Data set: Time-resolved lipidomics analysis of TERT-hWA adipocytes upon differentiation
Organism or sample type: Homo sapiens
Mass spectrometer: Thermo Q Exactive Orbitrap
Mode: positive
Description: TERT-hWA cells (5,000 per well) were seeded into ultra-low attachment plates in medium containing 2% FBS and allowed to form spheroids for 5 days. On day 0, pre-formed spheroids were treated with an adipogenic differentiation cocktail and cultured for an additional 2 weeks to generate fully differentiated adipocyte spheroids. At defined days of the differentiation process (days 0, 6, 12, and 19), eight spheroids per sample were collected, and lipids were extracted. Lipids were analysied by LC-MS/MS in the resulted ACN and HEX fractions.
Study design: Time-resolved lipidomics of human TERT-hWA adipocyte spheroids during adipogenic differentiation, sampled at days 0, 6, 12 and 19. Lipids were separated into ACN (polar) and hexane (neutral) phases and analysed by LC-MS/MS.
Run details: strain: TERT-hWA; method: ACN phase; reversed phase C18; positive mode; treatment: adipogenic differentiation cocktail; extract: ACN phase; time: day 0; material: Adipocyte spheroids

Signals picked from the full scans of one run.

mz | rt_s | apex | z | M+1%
268.1756 | 1767 | 8.4e4 | - | -
380.2283 | 1767 | 6.7e4 | - | -
258.2068 | 1767 | 5.2e4 | - | -
284.2222 | 1767 | 4.9e4 | - | -
293.2100 | 1770 | 8.1e4 | - | -
399.2002 | 1772 | 7.7e4 | - | -
305.2454 | 1772 | 6.4e4 | - | -
346.0319 | 1772 | 6.0e4 | - | -
429.8440 | 1772 | 4.5e4 | - | -
297.2057 | 1775 | 5.8e4 | - | -
285.2061 | 1775 | 5.8e4 | - | -
364.2335 | 1778 | 8.7e4 | - | -
585.4770 | 1778 | 6.6e4 | - | -
563.8224 | 1778 | 5.6e4 | - | -
338.2321 | 1783 | 9.1e4 | - | -
257.1748 | 1783 | 6.7e4 | - | -
267.2685 | 1783 | 5.4e4 | - | -
493.4450 | 1783 | 4.7e4 | - | -
338.2690 | 1786 | 1.4e5 | - | -
252.1889 | 1786 | 1.2e5 | - | -
422.2902 | 1786 | 9.2e4 | - | -
381.3411 | 1786 | 6.6e4 | - | -
252.0506 | 1786 | 6.6e4 | - | -
357.2033 | 1786 | 5.4e4 | - | -
334.8371 | 1786 | 5.0e4 | - | -
420.2600 | 1788 | 8.5e4 | - | -
351.1782 | 1788 | 6.9e4 | - | -
389.1124 | 1788 | 5.6e4 | - | -
476.4191 | 1788 | 5.0e4 | - | -
274.1651 | 1791 | 1.5e5 | - | -
324.2748 | 1791 | 1.4e5 | - | -
349.2371 | 1791 | 7.4e4 | - | -
285.1692 | 1791 | 7.2e4 | - | -
297.2791 | 1791 | 6.8e4 | - | -
276.1446 | 1791 | 6.7e4 | - | -
279.1940 | 1791 | 6.0e4 | - | -
261.1311 | 1791 | 5.6e4 | - | -
291.1941 | 1791 | 5.3e4 | - | -
332.8400 | 1791 | 5.0e4 | - | -
285.9648 | 1794 | 1.1e5 | - | -
397.1839 | 1794 | 8.8e4 | - | -
429.2615 | 1796 | 1.3e5 | - | -
343.1732 | 1796 | 9.8e4 | - | -
628.5000 | 1799 | 1.1e5 | - | -
427.8470 | 1799 | 7.6e4 | - | -
463.1315 | 1799 | 6.5e4 | - | -
478.9273 | 1799 | 5.6e4 | - | -
284.3314 | 1799 | 5.5e4 | - | -
372.0662 | 1799 | 4.7e4 | - | -
330.1912 | 1802 | 4.8e4 | - | -
293.1363 | 1804 | 8.9e4 | - | -
416.3741 | 1804 | 6.1e4 | - | -
344.0349 | 1804 | 5.5e4 | - | -
477.3333 | 1807 | 5.0e4 | - | -
337.2350 | 1809 | 9.8e4 | - | -
334.2952 | 1809 | 6.4e4 | - | -
577.5398 | 1809 | 4.9e4 | - | -
317.3053 | 1812 | 9.4e4 | - | -
455.3139 | 1812 | 7.9e4 | - | -
328.2485 | 1812 | 6.4e4 | - | -
495.8344 | 1815 | 8.0e4 | - | -
326.2543 | 1815 | 6.8e4 | - | -
628.1939 | 1815 | 6.4e4 | - | -
292.1756 | 1815 | 5.8e4 | - | -
493.8947 | 1815 | 5.6e4 | - | -
374.0634 | 1815 | 5.4e4 | - | -
659.5135 | 1815 | 5.1e4 | - | -
429.3195 | 1815 | 4.7e4 | - | -
267.1579 | 1817 | 1.3e5 | - | -
306.2426 | 1817 | 6.1e4 | - | -
377.3266 | 1820 | 7.7e4 | - | -
289.1776 | 1820 | 5.9e4 | - | -
322.2956 | 1820 | 5.9e4 | - | -
369.2975 | 1820 | 5.2e4 | - | -
278.1316 | 1823 | 8.8e4 | - | -
311.1844 | 1823 | 8.6e4 | - | -
273.1390 | 1823 | 6.7e4 | - | -
353.2301 | 1823 | 5.9e4 | - | -
738.8261 | 1823 | 5.4e4 | - | -
277.1779 | 1825 | 6.8e4 | - | -
288.2171 | 1825 | 6.7e4 | - | -
316.2120 | 1825 | 6.5e4 | - | -
400.8846 | 1825 | 6.5e4 | - | -
350.2178 | 1825 | 6.4e4 | - | -
253.2163 | 1828 | 8.7e4 | - | -
257.0998 | 1828 | 8.2e4 | - | -
310.2004 | 1828 | 6.8e4 | - | -
405.2640 | 1828 | 4.9e4 | - | -
341.1945 | 1831 | 8.6e4 | - | -
541.4510 | 1831 | 7.5e4 | - | -
387.1361 | 1831 | 6.3e4 | - | -
560.5219 | 1831 | 5.8e4 | - | -
588.5527 | 1831 | 5.3e4 | - | -
469.3935 | 1833 | 1.0e5 | - | -
269.0745 | 1833 | 6.2e4 | - | -
262.0506 | 1836 | 1.5e5 | - | -
362.2166 | 1836 | 1.4e5 | - | -
293.1729 | 1836 | 1.3e5 | - | -
300.1137 | 1836 | 6.5e4 | - | -
352.2340 | 1836 | 5.9e4 | - | -
346.0320 | 1836 | 5.3e4 | - | -
295.1155 | 1839 | 1.2e5 | - | -
355.1732 | 1839 | 6.9e4 | - | -
762.8198 | 1839 | 5.2e4 | - | -
421.8889 | 1839 | 4.7e4 | - | -
256.1546 | 1839 | 4.7e4 | - | -
470.8124 | 1841 | 8.0e4 | - | -
283.1754 | 1844 | 6.8e4 | - | -
402.3579 | 1844 | 5.6e4 | - | -
281.1000 | 1844 | 5.4e4 | - | -
777.8130 | 1844 | 5.2e4 | - | -
257.2114 | 1844 | 5.1e4 | - | -
287.1476 | 1844 | 4.7e4 | - | -
256.0795 | 1844 | 4.5e4 | - | -
262.1652 | 1846 | 1.3e5 | - | -
325.1626 | 1846 | 1.3e5 | - | -
325.2924 | 1846 | 4.5e4 | - | -
391.3112 | 1849 | 4.7e4 | - | -
527.4355 | 1852 | 1.5e5 | - | -
308.9404 | 1852 | 1.3e5 | - | -
385.2353 | 1852 | 1.0e5 | - | -
536.8036 | 1852 | 6.4e4 | - | -
339.1783 | 1852 | 6.3e4 | - | -
311.2947 | 1852 | 6.1e4 | - | -
367.2102 | 1852 | 5.9e4 | - | -
273.1390 | 1852 | 5.8e4 | - | -
307.3042 | 1852 | 5.2e4 | - | -
468.8155 | 1854 | 7.1e4 | - | -
498.4005 | 1854 | 6.3e4 | - | -
325.1994 | 1857 | 1.0e5 | - | -
295.1899 | 1857 | 6.4e4 | - | -
297.2056 | 1857 | 5.7e4 | - | -
497.3980 | 1860 | 7.3e4 | - | -
585.4768 | 1860 | 5.6e4 | - | -
428.1292 | 1860 | 5.3e4 | - | -
563.8223 | 1862 | 5.6e4 | - | -
659.5139 | 1862 | 4.9e4 | - | -
251.1263 | 1865 | 1.4e5 | - | -
306.9434 | 1865 | 1.2e5 | - | -
305.2454 | 1865 | 7.2e4 | - | -
330.2641 | 1865 | 5.3e4 | - | -
290.2774 | 1865 | 4.7e4 | - | -
468.8730 | 1868 | 5.8e4 | - | -
803.5440 | 1868 | 4.5e4 | - | -
352.9833 | 1870 | 9.7e4 | - | -
441.2105 | 1870 | 7.4e4 | - | -
306.2426 | 1870 | 6.2e4 | - | -
372.0662 | 1870 | 5.9e4 | - | -
381.3410 | 1870 | 5.5e4 | - | -
303.9851 | 1873 | 7.5e4 | - | -
536.8035 | 1873 | 6.5e4 | - | -
268.1992 | 1873 | 5.8e4 | - | -
286.1652 | 1873 | 5.4e4 | - | -
278.1602 | 1873 | 4.9e4 | - | -
534.8632 | 1876 | 1.4e5 | - | -
602.8506 | 1876 | 1.1e5 | - | -
297.1688 | 1876 | 9.8e4 | - | -
641.8383 | 1876 | 9.4e4 | - | -
353.2300 | 1876 | 5.9e4 | - | -
276.2618 | 1876 | 4.8e4 | - | -
339.1417 | 1878 | 1.3e5 | - | -
279.1802 | 1878 | 6.9e4 | - | -
495.8344 | 1878 | 6.5e4 | - | -
353.1938 | 1878 | 5.9e4 | - | -
352.2338 | 1881 | 5.9e4 | - | -
327.1784 | 1883 | 1.0e5 | - | -
425.9069 | 1883 | 7.2e4 | - | -
470.8123 | 1883 | 6.4e4 | - | -
321.2056 | 1883 | 6.3e4 | - | -
310.2002 | 1883 | 6.3e4 | - | -
463.1312 | 1883 | 5.8e4 | - | -
300.2538 | 1883 | 5.0e4 | - | -
568.3251 | 1886 | 5.8e4 | - | -
344.0350 | 1886 | 5.6e4 | - | -
439.2314 | 1886 | 5.5e4 | - | -
346.0319 | 1886 | 5.5e4 | - | -
405.2639 | 1886 | 5.4e4 | - | -
300.1807 | 1886 | 5.2e4 | - | -
682.8069 | 1889 | 1.2e5 | - | -
330.1700 | 1889 | 9.6e4 | - | -
257.2113 | 1889 | 5.5e4 | - | -
261.2427 | 1891 | 1.3e5 | - | -
331.2234 | 1891 | 1.0e5 | - | -
777.8125 | 1891 | 6.9e4 | - | -
367.2100 | 1891 | 6.2e4 | - | -
378.9008 | 1891 | 6.0e4 | - | -
670.8379 | 1894 | 7.9e4 | - | -
258.1704 | 1894 | 7.1e4 | - | -
328.2484 | 1894 | 5.7e4 | - | -
563.3706 | 1894 | 5.7e4 | - | -
329.1574 | 1897 | 1.5e5 | - | -
367.1731 | 1897 | 9.6e4 | - | -
377.2690 | 1897 | 6.6e4 | - | -
357.2038 | 1897 | 5.3e4 | - | -
305.1721 | 1897 | 4.7e4 | - | -
286.1652 | 1897 | 4.5e4 | - | -
341.9300 | 1899 | 8.5e4 | - | -
252.0506 | 1899 | 7.0e4 | - | -
387.1360 | 1899 | 6.2e4 | - | -
341.0938 | 1899 | 6.0e4 | - | -
336.2382 | 1899 | 5.2e4 | - | -
323.1821 | 1899 | 4.7e4 | - | -
265.1421 | 1902 | 1.0e5 | - | -
381.1889 | 1902 | 1.0e5 | - | -
628.1940 | 1902 | 7.1e4 | - | -
281.2109 | 1902 | 6.1e4 | - | -
456.8474 | 1902 | 5.5e4 | - | -
352.3061 | 1905 | 1.4e5 | - | -
344.8660 | 1905 | 1.3e5 | - | -
311.2561 | 1905 | 1.3e5 | - | -
276.1808 | 1905 | 7.5e4 | - | -
439.8724 | 1905 | 6.4e4 | - | -
478.9273 | 1905 | 5.8e4 | - | -
357.9193 | 1907 | 5.9e4 | - | -
378.3214 | 1907 | 4.9e4 | - | -
369.1889 | 1910 | 1.3e5 | - | -
283.1155 | 1910 | 1.2e5 | - | -
573.8508 | 1910 | 1.1e5 | - | -
709.8256 | 1910 | 8.0e4 | - | -
562.5206 | 1910 | 7.6e4 | - | -
309.2837 | 1910 | 7.3e4 | - | -
613.1836 | 1910 | 6.8e4 | - | -
381.3411 | 1910 | 6.1e4 | - | -
339.1782 | 1910 | 5.8e4 | - | -
395.3565 | 1913 | 1.4e5 | - | -
297.1313 | 1913 | 1.1e5 | - | -
394.3014 | 1913 | 1.0e5 | - | -
353.1938 | 1913 | 7.5e4 | - | -
456.2302 | 1913 | 7.1e4 | - | -
346.0319 | 1913 | 6.0e4 | - | -
284.3313 | 1913 | 5.8e4 | - | -
301.1633 | 1915 | 7.5e4 | - | -
330.2640 | 1915 | 6.9e4 | - | -
344.0350 | 1915 | 5.5e4 | - | -
341.2671 | 1915 | 5.0e4 | - | -
279.1209 | 1918 | 7.5e4 | - | -
702.5370 | 1918 | 6.5e4 | - | -
311.2948 | 1918 | 5.0e4 | - | -
255.1211 | 1921 | 9.1e4 | - | -
337.1624 | 1921 | 7.3e4 | - | -
272.2587 | 1921 | 6.6e4 | - | -
421.8887 | 1921 | 6.0e4 | - | -
410.9402 | 1921 | 4.9e4 | - | -
974.8145 | 1923 | 5.4e4 | - | -
429.3194 | 1923 | 5.2e4 | - | -
286.9075 | 1926 | 1.1e5 | - | -
454.2934 | 1926 | 8.5e4 | - | -
626.2123 | 1926 | 7.4e4 | - | -
399.2499 | 1926 | 7.1e4 | - | -
601.4719 | 1926 | 6.8e4 | - | -
300.1810 | 1926 | 5.6e4 | - | -
287.1475 | 1926 | 5.4e4 | - | -
284.2667 | 1928 | 1.1e5 | - | -
560.5215 | 1928 | 6.7e4 | - | -
369.2975 | 1928 | 5.2e4 | - | -
284.9935 | 1931 | 1.4e5 | - | -
588.5529 | 1931 | 7.0e4 | - | -
513.3717 | 1931 | 6.4e4 | - | -
752.7915 | 1931 | 6.3e4 | - | -
319.2845 | 1931 | 6.1e4 | - | -
555.1774 | 1931 | 5.9e4 | - | -
538.8004 | 1931 | 5.1e4 | - | -
386.2329 | 1931 | 4.9e4 | - | -
341.1574 | 1934 | 1.5e5 | - | -
616.8164 | 1934 | 1.0e5 | - | -
385.1543 | 1934 | 9.6e4 | - | -
684.8038 | 1934 | 8.7e4 | - | -
272.2224 | 1934 | 6.8e4 | - | -
531.4777 | 1934 | 6.4e4 | - | -
307.1520 | 1934 | 5.7e4 | - | -
330.1912 | 1934 | 5.5e4 | - | -
290.2771 | 1934 | 4.7e4 | - | -
295.1518 | 1936 | 1.3e5 | - | -
391.1076 | 1936 | 1.3e5 | - | -
253.1419 | 1936 | 1.2e5 | - | -
309.1312 | 1936 | 1.2e5 | - | -
341.2669 | 1936 | 5.7e4 | - | -
258.2068 | 1936 | 5.4e4 | - | -
257.1746 | 1936 | 5.2e4 | - | -
297.2055 | 1936 | 5.1e4 | - | -
480.8413 | 1939 | 1.4e5 | - | -
385.1840 | 1939 | 1.2e5 | - | -
420.9686 | 1939 | 1.1e5 | - | -
750.7942 | 1939 | 9.6e4 | - | -
557.4459 | 1939 | 7.7e4 | - | -
279.1941 | 1939 | 5.6e4 | - | -
803.5442 | 1939 | 5.3e4 | - | -
309.1677 | 1942 | 9.8e4 | - | -
305.2454 | 1942 | 8.1e4 | - | -
253.1049 | 1942 | 7.6e4 | - | -
538.1642 | 1942 | 6.7e4 | - | -
563.3709 | 1942 | 6.3e4 | - | -
362.2275 | 1942 | 6.1e4 | - | -
777.8126 | 1942 | 6.0e4 | - | -
355.1732 | 1942 | 5.9e4 | - | -
462.1473 | 1942 | 5.8e4 | - | -
283.1523 | 1944 | 1.5e5 | - | -
335.1748 | 1944 | 1.0e5 | - | -
738.8254 | 1944 | 6.1e4 | - | -
498.4007 | 1944 | 5.9e4 | - | -
646.4598 | 1944 | 5.7e4 | - | -
658.5108 | 1947 | 1.4e5 | - | -
567.3218 | 1947 | 1.4e5 | - | -
672.5260 | 1947 | 7.3e4 | - | -
339.1784 | 1947 | 6.0e4 | - | -
477.3331 | 1947 | 5.6e4 | - | -
628.1937 | 1947 | 5.4e4 | - | -
563.8221 | 1947 | 4.9e4 | - | -
505.8636 | 1950 | 1.4e5 | - | -
818.7816 | 1950 | 7.0e4 | - | -
265.1049 | 1952 | 6.8e4 | - | -
432.2811 | 1952 | 5.3e4 | - | -
629.8635 | 1955 | 1.4e5 | - | -
457.2780 | 1955 | 1.4e5 | - | -
277.9104 | 1955 | 1.3e5 | - | -
355.2816 | 1955 | 1.3e5 | - | -
762.8214 | 1955 | 1.2e5 | - | -
315.1786 | 1955 | 1.2e5 | - | -
787.8413 | 1955 | 1.2e5 | - | -
313.2356 | 1955 | 1.2e5 | - | -
884.8304 | 1955 | 1.1e5 | - | -
830.8083 | 1955 | 1.1e5 | - | -
748.8547 | 1955 | 1.1e5 | - | -
345.8977 | 1955 | 1.1e5 | - | -
399.3085 | 1955 | 1.0e5 | - | -
855.8286 | 1955 | 1.0e5 | - | -
259.1527 | 1955 | 1.0e5 | - | -
816.8424 | 1955 | 9.9e4 | - | -
898.7962 | 1955 | 9.1e4 | - | -
271.1897 | 1955 | 8.8e4 | - | -
269.0746 | 1955 | 6.6e4 | - | -
402.3581 | 1955 | 5.7e4 | - | -
457.3505 | 1955 | 5.5e4 | - | -
261.1101 | 1958 | 1.4e5 | - | -
1037.7854 | 1958 | 1.3e5 | - | -
257.1367 | 1958 | 1.2e5 | - | -
443.3348 | 1958 | 1.2e5 | - | -
1032.7727 | 1958 | 1.2e5 | - | -
413.8857 | 1958 | 1.1e5 | - | -
261.1312 | 1958 | 1.1e5 | - | -
284.3314 | 1958 | 1.1e5 | - | -
270.9780 | 1958 | 1.1e5 | - | -
779.3447 | 1958 | 9.0e4 | - | -
328.1140 | 1958 | 7.8e4 | - | -
676.8586 | 1958 | 7.8e4 | - | -
773.8290 | 1960 | 1.4e5 | - | -
990.7899 | 1960 | 1.4e5 | - | -
880.8211 | 1960 | 1.4e5 | 2 | 91
841.8168 | 1960 | 1.3e5 | - | -
982.8022 | 1960 | 1.3e5 | - | -
977.7913 | 1960 | 1.3e5 | - | -
1050.7905 | 1960 | 1.2e5 | - | -
705.8421 | 1960 | 1.2e5 | - | -
1045.7776 | 1960 | 1.1e5 | - | -
943.7975 | 1960 | 1.0e5 | - | -
1016.7959 | 1960 | 1.0e5 | 2 | 88
1048.7574 | 1960 | 8.3e4 | - | -
468.8914 | 1960 | 8.2e4 | - | -
876.3116 | 1960 | 7.7e4 | - | -
808.3245 | 1960 | 6.4e4 | - | -
1079.7731 | 1960 | 6.2e4 | - | -
1058.7766 | 1960 | 5.8e4 | - | -
844.7947 | 1963 | 1.5e5 | - | -
276.1922 | 1963 | 1.2e5 | - | -
315.0844 | 1963 | 7.2e4 | - | -
252.1446 | 1963 | 7.1e4 | - | -
343.1157 | 1963 | 4.5e4 | - | -
578.8457 | 1971 | 6.1e4 | - | -
714.8210 | 1971 | 4.8e4 | - | -
782.8093 | 1971 | 3.6e4 | - | -
252.1600 | 1971 | 3.5e4 | - | -
850.7978 | 1971 | 3.1e4 | - | -
918.7860 | 1971 | 2.6e4 | - | -
810.7968 | 1971 | 2.5e4 | - | -
580.8410 | 1971 | 2.5e4 | - | -
648.8282 | 1971 | 2.0e4 | - | -
442.8705 | 1974 | 9.2e4 | - | -
306.8952 | 1974 | 8.3e4 | - | -
510.8582 | 1974 | 7.9e4 | - | -
374.8828 | 1974 | 6.9e4 | - | -
646.8328 | 1974 | 5.0e4 | - | -
308.8908 | 1974 | 3.6e4 | - | -
444.8657 | 1974 | 3.5e4 | - | -
376.8782 | 1974 | 3.0e4 | - | -
512.8535 | 1974 | 2.9e4 | - | -
656.8081 | 1974 | 2.2e4 | - | -
409.9217 | 1974 | 1.7e4 | - | -
477.9093 | 1974 | 1.7e4 | - | -
267.2323 | 1974 | 1.5e4 | - | -
902.7521 | 1974 | 1.5e4 | - | -
712.8211 | 1974 | 1.3e4 | - | -
452.8453 | 1976 | 3.6e4 | - | -
630.8064 | 1976 | 2.8e4 | - | -
516.8151 | 1976 | 2.6e4 | - | -
686.8266 | 1976 | 2.5e4 | - | -
754.8136 | 1976 | 2.5e4 | - | -
584.8028 | 1976 | 2.4e4 | - | -
696.8476 | 1976 | 2.1e4 | - | -
303.8978 | 1976 | 1.9e4 | - | -
576.8460 | 1976 | 1.9e4 | - | -
